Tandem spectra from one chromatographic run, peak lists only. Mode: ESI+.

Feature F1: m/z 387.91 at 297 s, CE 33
Mass,RelativeIntensity
119.07,15
126.99,19
144.99,7
184.89,8
199.40,6
233.05,9
241.27,25
245.10,10
263.10,18
265.24,21
269.20,41
270.29,11
281.09,40
287.03,30
288.29,5
313.33,4
351.32,30
352.20,11
355.25,7
369.23,100
370.32,21
371.34,12

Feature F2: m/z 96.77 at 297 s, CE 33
Mass,RelativeIntensity
68.93,1
96.93,100

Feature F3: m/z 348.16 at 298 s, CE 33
Mass,RelativeIntensity
173.04,5
195.18,20
212.95,100
295.20,22
312.28,3
313.16,11

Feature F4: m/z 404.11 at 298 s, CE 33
Mass,RelativeIntensity
285.26,3
359.44,3
387.22,100

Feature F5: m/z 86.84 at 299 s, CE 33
Mass,RelativeIntensity
68.94,1
86.91,100

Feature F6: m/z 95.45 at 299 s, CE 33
Mass,RelativeIntensity
66.94,1
80.89,1
82.93,1
95.81,100

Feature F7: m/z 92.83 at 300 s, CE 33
Mass,RelativeIntensity
60.73,2
73.06,1
92.84,100

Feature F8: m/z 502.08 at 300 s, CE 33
Mass,RelativeIntensity
269.41,45
287.29,71
301.33,13
304.72,19
305.42,92
339.50,21
361.39,24
413.45,13
429.27,12
431.49,17
433.13,22
449.39,21
455.40,34
457.48,15
467.03,33
469.56,29
470.50,25
471.39,18
473.17,11
483.48,100
484.44,40
485.30,27

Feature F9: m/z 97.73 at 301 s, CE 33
Mass,RelativeIntensity
54.82,2
68.96,2
97.88,100

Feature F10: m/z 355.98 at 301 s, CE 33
Mass,RelativeIntensity
161.13,10
195.09,14
196.35,9
197.01,90
267.19,10
288.83,9
293.20,9
303.06,30
309.07,18
311.28,17
313.24,16
319.30,12
320.41,16
321.38,23
323.27,47
325.36,28
326.83,10
327.70,9
336.71,14
337.46,100
338.21,74
339.19,25

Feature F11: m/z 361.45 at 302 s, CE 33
Mass,RelativeIntensity
219.11,100
220.11,10
298.42,3
315.18,5
325.19,3
343.20,92
344.21,21

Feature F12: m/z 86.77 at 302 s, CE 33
Mass,RelativeIntensity
68.97,1
86.93,100

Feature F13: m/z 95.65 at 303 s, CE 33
Mass,RelativeIntensity
95.04,65
95.93,100

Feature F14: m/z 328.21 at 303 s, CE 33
Mass,RelativeIntensity
275.29,25
293.17,100
311.20,4

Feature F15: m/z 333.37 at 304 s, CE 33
Mass,RelativeIntensity
121.93,8
259.13,5
263.22,29
264.38,8
277.12,16
284.39,66
285.41,14
286.90,4
296.38,4
297.29,3
314.59,53
315.32,100
316.28,23

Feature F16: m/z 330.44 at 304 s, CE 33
Mass,RelativeIntensity
102.01,4
106.00,6
276.22,45
277.37,7
286.37,5
294.05,73
295.21,10
311.39,5
312.47,100
313.49,23

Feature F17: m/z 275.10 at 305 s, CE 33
Mass,RelativeIntensity
119.00,11
133.09,10
135.02,7
137.03,8
144.99,13
146.96,13
157.06,7
159.13,15
161.08,7
173.11,22
183.09,9
187.21,8
191.20,8
197.29,7
199.24,8
201.08,14
213.15,10
217.19,8
229.11,7
239.14,38
256.61,16
257.27,100

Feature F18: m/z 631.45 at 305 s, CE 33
Mass,RelativeIntensity
381.28,5
469.30,100
470.31,20

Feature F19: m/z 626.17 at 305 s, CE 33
Mass,RelativeIntensity
239.09,7
253.02,5
340.28,3
340.92,16
428.43,15
429.04,100
444.41,4
464.25,5
606.67,3

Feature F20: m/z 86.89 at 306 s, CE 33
Mass,RelativeIntensity
86.00,51
86.94,100

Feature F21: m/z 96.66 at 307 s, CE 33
Mass,RelativeIntensity
54.92,1
96.97,100

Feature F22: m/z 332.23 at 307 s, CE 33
Mass,RelativeIntensity
149.05,12
314.94,100

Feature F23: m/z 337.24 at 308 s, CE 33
Mass,RelativeIntensity
150.00,13
163.17,13
189.23,8
201.11,7
245.50,12
253.03,8
267.22,7
268.70,13
274.25,6
277.67,28
278.78,7
279.44,17
283.15,13
291.29,14
294.24,8
301.37,19
302.13,13
304.35,21
305.32,32
306.24,13
318.63,25
319.24,100

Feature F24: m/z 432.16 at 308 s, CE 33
Mass,RelativeIntensity
415.24,100

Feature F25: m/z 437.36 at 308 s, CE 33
Mass,RelativeIntensity
209.23,5
243.12,5
303.18,100
304.33,15
377.27,4
407.34,13
418.67,9
419.29,22

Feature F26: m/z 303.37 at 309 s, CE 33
Mass,RelativeIntensity
161.15,5
163.07,9
165.12,3
175.11,5
177.08,4
179.16,3
181.10,5
185.24,3
187.22,4
201.24,4
203.10,4
205.14,3
225.30,3
227.10,14
229.17,7
243.21,9
245.27,11
257.22,15
267.32,18
285.31,100

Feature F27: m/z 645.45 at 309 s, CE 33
Mass,RelativeIntensity
395.28,3
483.32,100
484.34,21

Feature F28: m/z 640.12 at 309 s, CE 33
Mass,RelativeIntensity
239.17,3
253.13,9
341.10,12
354.91,10
442.36,16
443.09,100
478.14,5

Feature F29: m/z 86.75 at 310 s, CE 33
Mass,RelativeIntensity
85.92,29
86.95,100

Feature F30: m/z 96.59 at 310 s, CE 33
Mass,RelativeIntensity
95.86,100
97.02,38

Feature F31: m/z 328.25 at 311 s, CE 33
Mass,RelativeIntensity
155.10,19
171.07,6
172.88,21
235.25,9
239.17,17
257.24,15
275.24,100
292.59,4
293.24,31
310.33,5

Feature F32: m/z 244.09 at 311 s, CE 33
Mass,RelativeIntensity
151.15,3
153.04,16
191.06,100
207.90,13
209.27,7
225.39,11
226.10,17
227.28,3

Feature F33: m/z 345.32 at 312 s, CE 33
Mass,RelativeIntensity
247.25,20
271.40,4
291.37,4
299.22,5
308.57,5
309.29,9
312.51,4
313.30,3
326.28,12
327.30,100
328.33,18

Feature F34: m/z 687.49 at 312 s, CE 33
Mass,RelativeIntensity
381.35,5
395.28,4
483.41,100
484.38,20

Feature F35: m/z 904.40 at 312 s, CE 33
Mass,RelativeIntensity
283.19,7
287.15,63
623.53,9
625.70,100
626.64,66
627.68,25
642.86,11
643.71,15
767.98,8
817.58,21
834.67,12
857.43,15
859.57,7
866.91,7
869.78,15
871.73,13
872.69,8
883.56,8
884.62,64
885.67,67
886.75,34
887.55,8

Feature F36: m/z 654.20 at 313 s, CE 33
Mass,RelativeIntensity
253.15,10
354.86,18
456.92,100

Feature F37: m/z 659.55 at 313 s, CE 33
Mass,RelativeIntensity
395.29,6
497.35,100
498.37,22

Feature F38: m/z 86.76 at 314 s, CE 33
Mass,RelativeIntensity
85.86,13
86.89,100

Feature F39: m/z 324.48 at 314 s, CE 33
Mass,RelativeIntensity
99.93,28
113.10,7
207.30,5
220.19,5
221.12,10
235.26,6
239.30,5
243.29,5
244.34,6
245.32,4
258.28,5
259.38,4
261.25,5
262.33,7
263.25,4
280.43,10
286.35,8
287.44,22
288.36,21
305.40,32
306.40,100
307.44,15

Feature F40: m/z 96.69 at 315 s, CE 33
Mass,RelativeIntensity
67.98,1
69.03,1
96.84,100

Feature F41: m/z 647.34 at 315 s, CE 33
Mass,RelativeIntensity
322.62,7
323.34,57
324.38,100

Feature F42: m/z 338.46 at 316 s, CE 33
Mass,RelativeIntensity
135.06,4
149.12,5
163.15,5
170.11,3
177.08,4
198.23,4
212.28,6
226.27,6
240.21,7
254.40,6
268.30,6
282.40,5
303.30,68
304.49,12
321.35,100
322.54,15

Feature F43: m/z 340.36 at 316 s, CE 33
Mass,RelativeIntensity
177.15,4
195.05,4
203.14,5
221.39,3
227.34,4
241.25,3
243.17,13
255.36,4
261.23,24
269.24,10
287.33,39
304.37,51
305.31,10
312.37,3
321.52,12
322.33,100
323.46,8

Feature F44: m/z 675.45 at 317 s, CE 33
Mass,RelativeIntensity
303.40,5
321.50,7
338.39,100
512.40,6

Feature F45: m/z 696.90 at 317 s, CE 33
Mass,RelativeIntensity
204.98,59
222.19,24
327.18,33
335.37,20
354.99,25
356.94,36
359.41,25
438.80,19
456.98,100
483.53,22
485.38,40
533.55,33
599.71,24
612.77,19
623.36,36
628.11,22
663.68,42
664.41,67
665.74,35
677.62,26
678.57,83
679.61,61

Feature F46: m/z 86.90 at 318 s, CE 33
Mass,RelativeIntensity
86.08,12
86.97,100

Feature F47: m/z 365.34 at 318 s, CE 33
Mass,RelativeIntensity
243.17,100
244.24,12
333.40,3

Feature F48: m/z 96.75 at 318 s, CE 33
Mass,RelativeIntensity
95.91,100
97.01,19

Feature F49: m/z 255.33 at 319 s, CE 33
Mass,RelativeIntensity
130.00,100
131.12,5
156.01,10

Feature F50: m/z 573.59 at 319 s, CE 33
Mass,RelativeIntensity
208.05,20
293.38,32
294.47,26
295.20,26
302.30,20
383.50,62
391.33,36
393.90,28
398.72,30
437.29,41
485.50,30
493.63,21
505.13,85
526.53,100
528.60,44
537.31,28
540.55,43
541.78,59
542.87,29
555.04,37
555.97,30
556.72,35

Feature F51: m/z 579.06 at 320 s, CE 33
Mass,RelativeIntensity
301.17,100

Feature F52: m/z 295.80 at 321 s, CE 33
Mass,RelativeIntensity
179.17,3
221.15,4
226.90,100
232.88,22
249.20,7
250.69,13
253.40,3
259.22,4
263.06,14
267.22,3
277.25,97
278.25,7
280.99,5

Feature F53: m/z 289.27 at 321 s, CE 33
Mass,RelativeIntensity
105.81,5
146.95,3
161.14,3
201.11,4
215.19,10
220.84,4
229.23,3
231.20,6
233.29,3
245.26,5
270.45,15
271.22,100

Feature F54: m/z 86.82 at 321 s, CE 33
Mass,RelativeIntensity
57.08,1
58.93,1
69.01,1
86.81,100

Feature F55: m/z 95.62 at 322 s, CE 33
Mass,RelativeIntensity
94.92,15
95.77,100

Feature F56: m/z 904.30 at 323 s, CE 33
Mass,RelativeIntensity
287.07,64
575.58,14
603.60,49
605.67,15
613.73,13
625.65,100
626.62,15
627.65,14
629.69,15
631.75,15
643.73,9
767.88,10
817.72,21
843.73,16
851.89,10
867.61,21
869.72,28
871.66,9
884.79,44
885.58,48
886.70,16
887.79,23

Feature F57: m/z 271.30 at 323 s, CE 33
Mass,RelativeIntensity
94.86,11
109.12,12
118.90,17
121.01,15
122.95,15
133.12,20
135.08,18
145.11,12
147.00,36
149.13,21
158.96,28
161.01,33
163.14,25
173.21,35
175.17,24
177.25,26
187.09,52
189.12,24
201.09,60
215.23,100
229.18,50
243.22,14

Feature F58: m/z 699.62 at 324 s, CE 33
Mass,RelativeIntensity
365.27,5
537.53,100
538.53,28

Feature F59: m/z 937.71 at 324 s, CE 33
Mass,RelativeIntensity
405.30,3
497.41,6
519.54,6
659.50,72
660.57,20
681.55,100
682.58,27
775.89,8
776.83,5

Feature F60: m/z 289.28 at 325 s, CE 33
Mass,RelativeIntensity
122.99,3
133.07,5
135.15,5
161.06,5
179.17,3
201.25,4
215.15,8
229.24,3
231.25,35
245.27,11
271.24,100

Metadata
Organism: Nicotiana tabacum
Run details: strain: White Burley; material: leaf; method: LC-MS positive ion mode, Thermo LTQ
Dataset: M-CMV infected Nicotiana tabacum
